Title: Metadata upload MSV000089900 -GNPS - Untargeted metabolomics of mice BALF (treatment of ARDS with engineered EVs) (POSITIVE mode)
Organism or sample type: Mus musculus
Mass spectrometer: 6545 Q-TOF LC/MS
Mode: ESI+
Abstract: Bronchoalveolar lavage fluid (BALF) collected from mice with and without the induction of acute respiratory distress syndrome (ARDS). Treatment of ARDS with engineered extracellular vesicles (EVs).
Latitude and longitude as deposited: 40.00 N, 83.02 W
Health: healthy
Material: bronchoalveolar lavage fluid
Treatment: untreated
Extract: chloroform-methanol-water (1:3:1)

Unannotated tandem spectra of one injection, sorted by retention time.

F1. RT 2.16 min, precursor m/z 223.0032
205.1897 13
190.8716 8
176.9969 100
168.8467 5
164.9264 49
145.8420 5
133.0061 28
132.8916 10
130.8908 8
128.9894 5
128.9649 3
128.9414 24
84.9581 27

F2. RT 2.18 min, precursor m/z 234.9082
234.9077 100
218.9817 9
216.9872 7
216.9074 12
216.8664 7
188.0826 2
92.0088 2

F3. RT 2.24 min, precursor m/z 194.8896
194.8907 100
177.1789 2
176.9959 8
162.9569 5
154.9657 1
135.0033 17
82.9466 6
80.9462 2

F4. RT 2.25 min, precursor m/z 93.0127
93.0133 100
83.9844 5
83.9358 7
75.1057 1
75.0020 19
74.9309 10

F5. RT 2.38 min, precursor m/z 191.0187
154.9048 16
145.1203 21
145.0144 26
131.0539 16
129.0426 3
129.0151 29
110.9745 18
100.9908 100
84.0823 15
84.0395 8
56.9615 30

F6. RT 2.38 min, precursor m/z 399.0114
381.0320 7
363.9472 4
363.1164 3
362.9129 4
361.0192 9
342.8983 3
337.0161 6
318.9987 7
294.9992 19
293.0193 16
285.9461 5
267.0041 14
265.0230 13
251.0102 6
231.0700 3
224.9908 5
215.0036 6
206.9828 100
203.1029 3
186.9906 21
170.0370 3
169.0372 7
168.9792 21
143.0046 10
140.9862 13
126.9675 6
124.9893 23
98.9754 7

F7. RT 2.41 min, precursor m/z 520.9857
430.9510 12
423.0060 30
405.0000 44
386.9836 11
361.0033 16
352.9133 9
342.9950 7
337.0487 12
334.9395 8
328.9596 14
319.0145 13
318.9994 15
317.0238 8
316.9795 11
302.0107 7
300.9930 8
273.0247 10
255.0128 13
237.0070 11
230.9813 100
213.0027 17
211.0253 12
192.0738 9
186.9920 35
169.0145 22
168.9806 11
130.0527 8
124.9914 10

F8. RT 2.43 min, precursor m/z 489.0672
360.0214 45
342.0114 47
322.0502 4
320.9244 4
316.9672 6
316.0403 2
303.0400 2
298.0230 4
280.0101 5
270.0302 2
256.0110 47
254.0336 60
237.9952 3
230.9792 5
228.0171 43
226.0590 4
226.0377 6
212.0226 7
186.9896 4
168.9824 3
167.9972 100
167.0517 5
140.9813 4
139.9998 4
130.0489 9
124.9941 4
100.9923 2

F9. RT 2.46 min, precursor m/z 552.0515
533.9980 7
511.9287 4
423.0081 58
404.9947 57
402.9932 6
391.0066 6
386.9871 13
361.0047 6
359.0107 17
318.9986 31
317.0226 24
299.0110 10
256.9939 19
254.0368 5
237.0058 11
230.9812 100
229.0055 23
215.0147 7
214.9877 4
213.0419 4
187.9340 5
186.9912 34
168.9787 7
152.0274 11
143.0026 9
130.0461 4
124.9930 10
84.9624 7

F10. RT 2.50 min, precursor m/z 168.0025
168.0021 100
139.9992 13
123.0262 1
121.9888 14

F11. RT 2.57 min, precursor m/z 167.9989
167.9988 3
140.0043 23
136.9334 13
122.0590 5
121.9915 100
118.9205 10
103.9428 3
56.9649 49

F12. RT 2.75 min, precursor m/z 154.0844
154.0826 70
136.9300 72
70.0653 100
56.9639 24
